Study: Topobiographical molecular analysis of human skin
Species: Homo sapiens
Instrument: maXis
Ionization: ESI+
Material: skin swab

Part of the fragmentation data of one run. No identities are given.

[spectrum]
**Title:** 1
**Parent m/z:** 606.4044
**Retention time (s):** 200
Ion m/z;Intensity
89.060;12
99.048;13
111.043;12
133.084;32
134.087;12
155.071;13
261.134;23
287.153;12
349.187;13
393.209;14
437.231;19
481.256;15
482.272;12
525.292;12
569.312;12
589.351;17
597.854;100
598.360;66
598.855;33
600.333;60
600.839;47
604.239;16

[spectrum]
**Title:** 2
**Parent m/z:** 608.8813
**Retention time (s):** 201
Ion m/z;Intensity
111.041;11
133.087;21
155.071;14
243.126;12
261.126;11
331.178;14
349.183;11
393.210;16
437.236;25
536.305;11
569.326;12
589.341;12
597.856;70
598.356;46
598.859;31
600.331;100
600.836;34
601.339;14
606.372;99
606.870;70
607.231;11
607.378;23

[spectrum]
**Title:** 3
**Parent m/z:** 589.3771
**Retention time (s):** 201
Ion m/z;Intensity
102.067;39
133.067;36
133.086;80
155.070;61
177.111;34
181.072;37
195.125;46
219.105;34
226.126;37
239.154;60
255.127;33
263.144;33
275.048;34
289.173;37
337.098;40
342.101;36
362.727;34
365.137;43
382.224;59
382.723;34
586.838;100
587.332;60

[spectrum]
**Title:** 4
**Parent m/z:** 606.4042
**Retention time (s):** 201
Ion m/z;Intensity
111.042;18
113.062;17
131.069;17
133.085;48
195.122;18
241.144;16
261.135;21
335.172;21
349.196;16
365.132;16
393.212;27
437.231;30
533.786;16
569.314;18
589.340;19
589.847;16
597.856;87
598.357;100
599.366;35
600.333;65
600.833;57
601.846;19

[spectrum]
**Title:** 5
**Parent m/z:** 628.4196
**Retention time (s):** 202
Ion m/z;Intensity
95.048;13
111.043;19
133.085;48
157.086;13
177.112;20
261.132;17
287.150;15
305.157;13
331.179;15
393.214;23
437.238;20
481.263;19
611.353;17
611.863;13
619.872;100
620.373;48
620.876;22
621.376;16
622.347;46
622.846;42
623.351;24
623.846;14

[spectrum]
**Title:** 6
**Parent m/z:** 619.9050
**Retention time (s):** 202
Ion m/z;Intensity
111.044;18
125.063;18
131.068;23
133.087;55
134.091;43
155.067;24
177.115;46
199.070;18
283.176;24
325.204;19
349.189;31
371.132;18
376.726;27
393.210;30
481.249;19
481.297;18
516.297;18
598.857;20
608.377;18
611.357;63
611.858;100
612.368;19

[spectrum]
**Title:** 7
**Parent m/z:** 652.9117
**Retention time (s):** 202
Ion m/z;Intensity
127.074;19
187.155;18
205.049;31
287.152;30
305.157;38
331.176;21
337.106;80
371.220;19
397.136;19
409.266;19
437.233;36
462.680;22
463.255;19
630.861;34
641.884;51
642.889;32
644.359;62
644.862;23
649.725;19
650.396;74
650.896;100
651.401;25

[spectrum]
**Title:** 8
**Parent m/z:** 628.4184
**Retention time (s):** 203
Ion m/z;Intensity
91.045;14
133.085;50
177.110;17
195.126;20
243.121;20
305.162;15
349.187;52
393.205;36
419.232;17
431.138;15
437.234;14
481.263;27
611.346;29
619.868;100
620.376;33
620.876;37
621.374;24
622.345;51
622.849;53
623.344;41
626.701;26
626.866;17

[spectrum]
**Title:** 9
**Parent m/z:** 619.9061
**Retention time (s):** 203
Ion m/z;Intensity
95.049;23
111.052;26
133.087;28
177.112;36
204.041;26
210.991;24
235.092;24
276.117;23
289.172;27
305.149;30
331.174;27
349.174;23
351.177;34
352.227;23
427.332;25
437.241;55
579.702;23
588.302;27
611.352;100
611.860;28
613.822;26
617.179;25

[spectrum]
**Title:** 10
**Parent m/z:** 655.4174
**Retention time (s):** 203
Ion m/z;Intensity
111.046;10
133.086;28
162.034;8
239.148;8
305.151;11
327.199;8
349.179;8
393.205;13
419.232;9
437.233;10
438.242;11
459.232;8
477.232;9
547.292;16
580.327;9
642.888;8
644.365;23
644.866;23
652.347;9
652.869;100
653.373;80
653.875;53

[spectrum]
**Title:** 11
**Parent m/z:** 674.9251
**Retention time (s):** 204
Ion m/z;Intensity
133.084;39
177.113;19
239.148;14
261.133;15
265.163;13
349.184;22
371.221;11
393.209;14
394.220;13
419.228;13
481.260;13
525.287;20
591.300;11
663.900;16
664.388;33
664.891;13
666.380;23
666.877;36
667.370;13
672.407;68
672.911;100
673.410;26

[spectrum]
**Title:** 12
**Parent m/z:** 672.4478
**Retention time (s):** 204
Ion m/z;Intensity
133.085;55
155.070;35
177.112;84
239.146;41
283.170;49
305.158;48
331.179;43
349.179;44
371.228;49
393.201;65
415.253;48
437.238;38
440.130;35
477.274;34
663.895;39
664.408;100
666.379;63
666.874;43
668.375;36
670.312;43
670.371;34
670.827;49

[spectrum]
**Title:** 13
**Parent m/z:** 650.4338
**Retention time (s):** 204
Ion m/z;Intensity
113.057;37
133.087;68
137.058;19
173.074;19
199.099;24
239.148;21
261.132;31
283.169;21
305.155;30
327.203;22
335.178;19
337.106;40
349.182;30
437.243;22
481.262;37
526.295;25
565.283;19
641.882;100
642.386;73
642.887;21
644.359;81
644.858;71

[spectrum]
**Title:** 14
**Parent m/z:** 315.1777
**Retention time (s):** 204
Ion m/z;Intensity
104.051;6
105.034;20
106.035;6
119.050;9
124.049;6
128.055;6
129.069;11
131.047;9
133.065;8
149.060;27
161.099;9
195.083;6
199.082;7
211.075;26
225.089;19
241.084;20
243.181;7
279.139;100
280.142;32
281.138;10
293.857;7
297.150;8

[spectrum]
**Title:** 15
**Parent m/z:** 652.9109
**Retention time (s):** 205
Ion m/z;Intensity
133.087;27
177.111;9
217.105;13
261.127;8
305.157;17
327.196;12
337.104;13
349.180;10
375.212;8
438.244;8
481.264;12
569.315;8
633.865;8
641.881;25
642.380;34
642.884;19
644.364;34
644.862;35
645.369;12
650.398;100
650.899;71
651.399;40

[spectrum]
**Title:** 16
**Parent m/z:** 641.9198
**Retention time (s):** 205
Ion m/z;Intensity
118.050;37
126.068;37
133.085;78
134.092;37
177.110;77
223.131;37
230.105;40
235.088;37
243.119;52
287.150;54
305.161;54
349.187;46
387.140;38
393.210;40
482.276;46
500.798;75
544.825;38
633.365;100
633.875;98
634.366;62
639.338;43
640.347;45

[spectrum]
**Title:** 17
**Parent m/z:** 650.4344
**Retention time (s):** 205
Ion m/z;Intensity
133.086;95
177.110;54
239.154;20
261.129;21
305.159;18
337.107;46
349.184;21
375.151;20
393.207;30
437.241;34
438.246;19
481.262;24
482.269;26
525.286;27
608.293;21
633.865;18
641.882;92
642.385;100
642.889;22
644.361;65
644.861;31
645.366;30

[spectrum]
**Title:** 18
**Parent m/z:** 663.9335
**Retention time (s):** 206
Ion m/z;Intensity
111.044;34
113.055;44
122.071;29
133.086;45
177.111;40
195.115;44
239.152;33
323.183;59
349.185;55
351.211;39
419.225;72
436.263;30
437.243;31
459.248;31
481.262;68
504.551;31
527.264;30
655.382;60
655.884;100
656.388;61
661.723;40
662.341;55

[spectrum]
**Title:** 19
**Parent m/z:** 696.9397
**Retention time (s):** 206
Ion m/z;Intensity
133.085;61
166.090;14
221.119;16
221.140;17
301.105;15
305.156;15
349.179;24
393.210;24
437.235;31
463.253;30
481.258;40
525.296;23
569.311;17
637.332;15
682.821;15
685.912;30
686.409;31
688.384;21
694.231;25
694.423;100
694.923;84
695.423;48

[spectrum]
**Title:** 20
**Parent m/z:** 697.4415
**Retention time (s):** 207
Ion m/z;Intensity
133.087;49
283.172;16
305.157;14
375.207;15
393.204;19
438.238;15
463.255;15
481.260;29
507.266;17
525.291;46
599.226;16
684.703;14
685.897;23
686.407;24
687.432;15
688.382;28
688.898;20
694.420;100
694.921;77
695.340;20
695.424;35
695.924;21

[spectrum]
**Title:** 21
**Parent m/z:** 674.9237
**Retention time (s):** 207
Ion m/z;Intensity
133.085;13
177.053;6
177.114;9
261.130;6
283.182;6
287.151;7
349.185;6
365.133;6
393.217;10
437.235;12
481.262;14
482.273;7
525.291;16
663.898;35
664.400;22
664.902;6
666.376;29
666.877;6
667.375;13
672.410;83
672.910;100
673.412;37

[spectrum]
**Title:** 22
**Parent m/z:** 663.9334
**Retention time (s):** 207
Ion m/z;Intensity
132.044;23
133.087;62
135.067;25
201.132;24
253.150;31
260.150;23
283.173;32
287.146;29
305.154;33
323.144;39
349.182;25
372.106;28
373.245;28
411.147;28
437.233;45
544.189;27
569.313;33
584.556;31
606.055;26
614.340;25
655.376;100
655.882;38

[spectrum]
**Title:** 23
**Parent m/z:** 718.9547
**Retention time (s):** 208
Ion m/z;Intensity
133.085;28
137.061;10
177.111;14
261.133;14
305.159;18
343.101;16
437.231;15
481.260;21
482.259;13
525.284;21
526.295;15
592.142;10
613.352;11
678.358;14
707.927;19
708.421;21
708.935;14
710.399;30
710.897;20
716.435;100
716.934;60
717.440;49

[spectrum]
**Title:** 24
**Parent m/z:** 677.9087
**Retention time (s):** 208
Ion m/z;Intensity
111.042;11
113.061;10
133.085;39
137.059;12
283.174;10
287.151;14
349.181;12
365.138;23
366.135;9
393.208;10
481.264;13
525.283;18
569.322;11
570.321;10
666.380;10
666.876;25
668.892;9
674.362;12
674.885;100
675.386;93
675.890;21
676.388;30

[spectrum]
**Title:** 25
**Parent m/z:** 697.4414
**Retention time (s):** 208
Ion m/z;Intensity
99.044;7
133.087;33
177.114;11
199.095;6
261.130;7
283.174;9
287.146;7
305.157;11
393.205;10
437.236;19
481.259;17
525.294;8
681.366;7
685.910;26
686.409;24
688.394;19
688.888;23
689.384;9
694.422;93
694.924;100
695.425;31
695.919;13

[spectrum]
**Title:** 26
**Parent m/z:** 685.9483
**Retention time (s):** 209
Ion m/z;Intensity
111.041;41
133.086;100
146.095;35
175.097;33
177.112;47
181.052;33
181.083;24
199.096;36
331.171;24
343.106;30
349.186;43
373.169;24
416.258;23
435.224;25
437.240;47
481.264;25
525.280;30
611.396;26
624.379;23
677.399;92
677.907;53
679.358;29

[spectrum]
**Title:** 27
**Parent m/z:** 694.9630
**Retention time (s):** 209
Ion m/z;Intensity
111.042;22
133.086;100
137.059;34
177.113;29
199.097;28
243.123;41
261.131;28
283.176;25
287.151;22
305.155;22
349.184;44
393.208;24
437.235;61
481.265;49
569.315;33
677.896;24
685.917;41
686.411;48
686.915;38
688.392;77
688.890;79
689.384;25

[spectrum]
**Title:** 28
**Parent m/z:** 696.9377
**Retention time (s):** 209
Ion m/z;Intensity
133.085;28
175.096;8
177.110;14
195.118;7
261.131;7
265.165;7
305.155;9
331.180;7
349.181;8
393.210;7
481.254;14
525.294;7
569.315;8
685.911;19
686.413;22
686.908;8
688.394;23
688.887;8
689.393;7
694.423;100
694.927;71
695.424;26

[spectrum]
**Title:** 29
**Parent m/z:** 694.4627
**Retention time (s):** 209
Ion m/z;Intensity
113.060;24
133.087;100
151.039;22
177.108;53
217.102;23
266.163;22
283.179;23
331.173;25
337.105;23
349.180;47
351.208;25
393.211;32
437.240;42
481.266;54
525.289;29
549.303;31
675.264;24
685.905;59
686.404;46
686.918;53
688.390;56
688.894;24

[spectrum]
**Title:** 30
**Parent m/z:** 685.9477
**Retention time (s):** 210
Ion m/z;Intensity
133.087;100
157.064;48
187.145;63
203.065;54
203.791;52
239.146;59
263.151;46
313.096;72
325.143;46
335.182;52
343.161;76
373.175;52
417.204;46
443.196;52
507.324;52
570.837;46
644.863;48
666.883;50
677.907;72
681.954;54
682.776;46
684.372;63

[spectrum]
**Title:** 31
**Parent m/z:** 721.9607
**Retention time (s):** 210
Ion m/z;Intensity
111.044;5
133.086;6
181.049;5
261.131;5
283.175;4
305.155;6
349.182;7
371.241;4
393.207;4
419.235;5
437.236;8
481.261;7
525.287;5
569.313;7
710.402;16
710.896;15
711.408;7
718.390;9
718.912;100
719.414;73
719.915;36
720.416;15

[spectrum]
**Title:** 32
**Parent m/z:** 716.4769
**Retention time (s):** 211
Ion m/z;Intensity
111.042;21
133.085;100
177.111;27
179.069;21
243.120;22
283.174;18
305.160;21
343.103;19
349.180;33
371.230;19
393.208;33
437.236;31
481.262;36
525.291;52
569.314;23
611.376;17
613.335;19
707.926;62
708.425;62
708.924;34
710.398;43
710.895;25

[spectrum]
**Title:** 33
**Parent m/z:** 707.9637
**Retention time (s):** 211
Ion m/z;Intensity
129.102;25
133.086;78
134.090;43
177.112;76
178.088;27
221.136;29
239.145;26
265.161;25
283.179;26
287.156;33
287.191;26
356.198;25
365.136;100
366.143;30
371.695;26
393.224;31
437.239;84
481.262;36
588.847;36
699.410;64
699.907;32
706.364;40

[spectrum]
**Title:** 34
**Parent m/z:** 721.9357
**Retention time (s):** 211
Ion m/z;Intensity
133.084;8
137.061;4
305.156;8
349.188;7
393.216;8
437.232;10
459.219;5
481.262;9
525.291;8
569.323;4
613.342;4
677.895;4
709.426;4
710.396;9
710.903;7
711.398;7
718.383;10
718.912;100
719.415;80
719.918;31
720.125;5
720.417;14

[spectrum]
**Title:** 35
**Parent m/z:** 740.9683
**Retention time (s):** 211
Ion m/z;Intensity
95.048;7
111.042;6
133.084;28
177.114;8
195.123;7
234.133;5
283.172;6
371.230;6
375.199;6
393.205;9
437.236;6
481.271;14
525.287;7
729.932;10
730.434;12
730.933;8
732.401;7
732.906;10
738.452;100
738.951;33
739.217;9
739.453;38

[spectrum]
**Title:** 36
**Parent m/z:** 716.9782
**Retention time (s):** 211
Ion m/z;Intensity
131.068;24
133.085;100
134.090;23
155.069;20
177.111;40
181.048;45
221.142;21
240.154;18
261.122;18
343.103;19
344.110;23
373.167;23
374.175;21
393.210;30
437.238;34
481.258;36
525.285;29
707.926;36
708.422;46
708.931;29
710.398;34
710.907;22

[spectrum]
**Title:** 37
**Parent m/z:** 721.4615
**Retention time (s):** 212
Ion m/z;Intensity
107.047;10
133.085;55
137.060;11
157.086;15
177.113;13
181.051;10
182.058;9
199.094;11
331.180;11
343.111;14
376.210;10
437.228;12
514.293;11
526.294;10
569.307;10
708.908;10
710.395;20
711.400;10
718.383;18
718.911;100
719.416;82
719.915;32

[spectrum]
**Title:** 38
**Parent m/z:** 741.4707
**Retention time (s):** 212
Ion m/z;Intensity
95.053;8
133.087;36
177.114;12
215.137;10
239.149;9
243.120;8
261.130;11
331.175;10
349.180;11
391.205;9
393.212;16
437.233;11
481.261;10
525.292;10
729.940;22
730.435;23
732.411;16
732.911;14
738.450;95
738.952;100
739.450;31
739.953;23

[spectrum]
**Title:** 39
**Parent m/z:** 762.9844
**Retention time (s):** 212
Ion m/z;Intensity
133.083;34
157.101;15
177.110;27
187.125;13
188.100;13
262.165;14
287.143;18
437.235;23
463.262;17
481.264;20
503.296;13
597.675;13
657.368;16
697.918;13
740.926;15
752.451;16
754.411;15
754.921;19
760.458;100
760.959;86
761.401;16
761.465;45

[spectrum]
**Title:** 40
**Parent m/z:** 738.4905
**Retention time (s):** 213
Ion m/z;Intensity
114.059;21
131.076;20
133.085;100
155.066;27
163.070;24
177.113;33
243.122;27
269.141;20
323.182;21
327.206;25
331.177;27
371.229;26
393.213;29
397.171;20
437.237;32
481.263;36
525.290;25
569.315;38
613.339;21
729.935;47
730.446;21
732.415;40

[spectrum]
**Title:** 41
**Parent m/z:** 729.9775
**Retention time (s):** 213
Ion m/z;Intensity
113.057;32
119.047;32
133.085;100
157.089;39
177.107;49
194.086;32
265.164;37
307.098;49
314.122;34
326.159;32
351.132;32
419.247;36
432.761;33
502.290;34
525.306;41
569.321;46
575.602;33
610.865;32
630.869;34
654.873;33
677.610;36
721.428;42

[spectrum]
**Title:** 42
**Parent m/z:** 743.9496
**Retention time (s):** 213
Ion m/z;Intensity
133.086;22
137.057;6
177.090;8
177.112;11
305.156;8
349.186;10
357.178;6
375.198;6
393.216;7
437.234;5
481.262;10
482.270;5
569.313;10
570.327;6
685.385;5
732.413;12
732.920;12
740.391;7
740.927;100
741.429;72
741.929;35
742.428;20

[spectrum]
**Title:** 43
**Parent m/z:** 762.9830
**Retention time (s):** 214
Ion m/z;Intensity
133.086;24
177.113;10
181.050;16
199.059;7
221.139;6
261.132;5
343.099;7
393.210;8
437.235;16
481.260;15
514.289;5
525.288;7
569.312;7
657.362;6
751.950;7
752.450;16
752.952;9
754.427;15
754.928;8
760.462;100
760.965;91
761.463;51

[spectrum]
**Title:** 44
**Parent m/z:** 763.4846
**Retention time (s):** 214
Ion m/z;Intensity
133.086;32
177.109;15
181.048;16
217.106;8
305.158;14
343.096;11
349.177;11
393.210;12
401.159;11
437.242;25
481.251;16
525.285;10
569.318;16
751.953;14
752.441;17
752.938;9
754.428;9
755.431;10
760.461;90
760.964;100
761.467;41
761.966;15

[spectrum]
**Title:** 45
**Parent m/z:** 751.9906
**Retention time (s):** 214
Ion m/z;Intensity
113.058;16
133.086;100
139.087;19
153.051;16
175.095;16
177.111;48
195.126;17
261.132;21
283.181;21
290.174;17
305.158;20
371.226;33
395.180;17
432.286;16
437.230;23
479.287;16
486.761;17
507.244;17
525.288;23
554.633;17
554.665;17
743.442;29

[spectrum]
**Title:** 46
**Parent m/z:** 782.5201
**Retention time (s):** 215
Ion m/z;Intensity
95.049;20
119.084;19
133.085;100
137.059;30
155.072;41
177.113;37
182.053;24
215.133;23
239.149;19
287.149;37
349.183;31
393.211;20
437.234;34
481.265;49
482.263;24
503.296;20
525.286;36
526.290;21
569.313;32
613.347;27
773.962;48
776.462;30

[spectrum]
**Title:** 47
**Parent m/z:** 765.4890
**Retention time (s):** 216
Ion m/z;Intensity
131.082;24
133.085;95
163.076;28
177.111;39
181.052;25
283.167;42
289.182;20
371.247;20
375.211;22
393.219;18
419.233;22
437.231;20
453.125;22
463.236;19
569.333;19
691.400;20
754.922;24
761.961;22
762.410;23
762.941;100
763.446;92
763.943;51

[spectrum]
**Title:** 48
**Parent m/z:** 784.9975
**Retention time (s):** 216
Ion m/z;Intensity
119.050;7
129.052;7
133.085;30
177.109;10
195.121;7
199.101;6
365.135;35
393.210;9
481.270;12
525.285;8
569.314;7
672.094;7
679.349;6
772.564;6
773.969;17
774.464;14
776.948;6
782.475;78
782.648;7
782.975;100
783.250;10
783.480;36

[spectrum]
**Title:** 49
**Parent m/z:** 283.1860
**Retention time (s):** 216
Ion m/z;Intensity
101.061;7
103.051;9
107.049;100
108.054;11
119.086;9
135.116;7
147.082;9
149.046;7
161.089;15
167.065;8
173.044;7
173.984;8
175.111;8
189.059;7
189.091;7
189.127;14
205.121;7
238.184;7
251.079;8
251.205;8
252.082;8
263.125;7

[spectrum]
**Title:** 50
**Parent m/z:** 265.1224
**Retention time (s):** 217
Ion m/z;Intensity
111.075;8
115.053;33
116.060;9
128.063;10
144.054;10
145.066;11
147.045;8
154.985;7
155.062;13
173.059;62
174.066;11
187.077;9
190.062;40
191.066;13
203.071;18
205.084;100
206.088;18
217.088;44
219.037;8
219.067;8
235.090;12
247.244;14

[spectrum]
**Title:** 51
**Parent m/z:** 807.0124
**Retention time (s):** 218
Ion m/z;Intensity
117.054;15
133.085;46
155.097;9
177.113;12
243.132;11
273.158;10
289.177;11
305.156;14
349.178;10
393.201;11
437.240;11
481.261;17
525.285;15
569.316;11
613.334;11
796.477;12
804.304;13
804.488;100
804.586;9
804.989;68
805.303;11
805.492;33

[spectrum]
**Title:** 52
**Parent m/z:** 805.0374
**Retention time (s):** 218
Ion m/z;Intensity
133.085;100
177.112;95
249.115;66
287.147;56
331.173;53
349.178;60
371.234;58
376.197;62
385.126;56
391.182;62
419.223;58
437.235;80
481.263;82
525.280;60
532.619;58
569.320;73
613.336;53
614.344;64
795.984;73
796.476;64
802.552;82
803.343;58

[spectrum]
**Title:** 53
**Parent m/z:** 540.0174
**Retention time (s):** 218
Ion m/z;Intensity
133.086;100
177.112;27
221.138;44
239.149;45
261.126;22
283.174;44
287.154;27
320.688;21
327.206;40
393.211;32
415.254;34
416.251;23
459.277;34
481.253;40
525.302;27
531.316;29
532.970;24
533.294;38
536.657;35
537.004;69
537.314;31
538.302;42

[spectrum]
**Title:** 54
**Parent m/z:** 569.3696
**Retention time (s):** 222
Ion m/z;Intensity
102.067;15
133.085;100
137.061;20
177.112;31
199.095;17
221.137;20
239.151;25
240.149;18
265.174;21
287.154;15
327.197;22
331.175;26
344.226;15
371.223;17
402.230;15
405.249;21
459.277;20
552.317;16
562.316;15
566.008;19
567.303;30
567.661;46

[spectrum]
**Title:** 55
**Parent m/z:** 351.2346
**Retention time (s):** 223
Ion m/z;Intensity
99.038;24
123.047;23
129.057;27
133.065;22
137.015;25
151.116;23
152.042;25
164.082;23
176.154;28
177.124;23
195.096;31
203.090;22
211.110;24
225.069;23
246.057;22
254.943;23
267.152;24
290.035;24
293.127;23
294.211;22
317.216;27
349.196;100

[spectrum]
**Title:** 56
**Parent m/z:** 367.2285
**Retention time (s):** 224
Ion m/z;Intensity
102.067;7
110.070;7
117.086;8
154.071;8
155.109;7
156.101;7
166.103;8
168.077;7
183.098;7
195.101;27
196.105;12
215.144;7
215.179;7
267.160;12
273.149;7
278.053;7
331.178;9
365.018;7
365.135;100
365.192;18

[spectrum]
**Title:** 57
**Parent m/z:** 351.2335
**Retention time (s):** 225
Ion m/z;Intensity
111.079;18
157.052;18
175.145;19
185.075;19
193.093;23
195.096;18
198.151;19
211.098;21
215.094;19
225.105;19
235.089;19
254.198;19
257.196;21
266.876;19
269.128;19
269.184;20
278.856;21
295.054;19
329.157;19
331.172;25
349.163;31
349.196;100

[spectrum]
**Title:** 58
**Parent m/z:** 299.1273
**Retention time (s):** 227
Ion m/z;Intensity
121.095;19
144.081;19
149.105;23
151.075;22
155.104;22
165.078;34
175.111;19
188.114;22
189.075;35
201.132;21
211.063;33
215.956;19
222.123;22
239.239;32
247.131;22
257.248;100
258.246;54
261.124;28
261.174;19
264.181;19
269.086;19
297.154;30

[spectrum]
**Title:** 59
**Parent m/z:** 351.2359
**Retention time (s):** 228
Ion m/z;Intensity
82.929;24
120.087;17
129.079;16
141.965;18
177.050;16
231.035;16
237.023;16
249.073;20
253.181;18
267.165;16
268.138;18
299.211;17
317.212;27
336.104;20
349.138;15
349.199;100

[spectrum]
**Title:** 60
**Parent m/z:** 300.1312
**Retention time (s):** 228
Ion m/z;Intensity
103.073;20
110.071;22
128.080;20
133.081;21
141.071;26
141.097;21
155.112;22
192.080;22
195.068;24
203.079;20
244.815;23
257.247;100
258.246;21
267.065;22
267.159;21
271.078;18
272.160;29
275.256;21
280.136;23
284.160;23
298.147;18

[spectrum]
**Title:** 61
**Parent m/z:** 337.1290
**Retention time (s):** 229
Ion m/z;Intensity
120.080;43
136.114;21
141.054;21
181.126;27
221.078;25
223.077;25
247.113;21
258.249;29
269.080;21
279.162;24
286.692;25
301.147;21
303.153;19
317.202;24
321.101;30
321.248;21
335.142;20
335.182;100
335.213;34

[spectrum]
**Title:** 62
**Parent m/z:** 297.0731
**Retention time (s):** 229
Ion m/z;Intensity
105.073;40
109.075;77
141.068;67
151.112;43
158.975;87
159.982;55
160.974;57
169.122;63
174.990;42
185.931;42
186.990;42
200.988;65
209.117;62
213.081;50
237.089;63
239.236;83
244.090;42
255.006;100
257.010;53
257.244;95
277.183;48
279.131;58

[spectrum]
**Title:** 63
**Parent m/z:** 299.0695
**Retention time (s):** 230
Ion m/z;Intensity
91.053;7
143.069;6
158.977;9
160.973;11
161.978;6
197.114;7
202.991;6
207.205;7
212.015;6
212.090;6
219.214;6
221.051;7
231.004;7
247.144;7
255.011;9
257.161;7
257.247;20
258.248;11
275.262;8
287.056;6
297.055;100
297.158;6
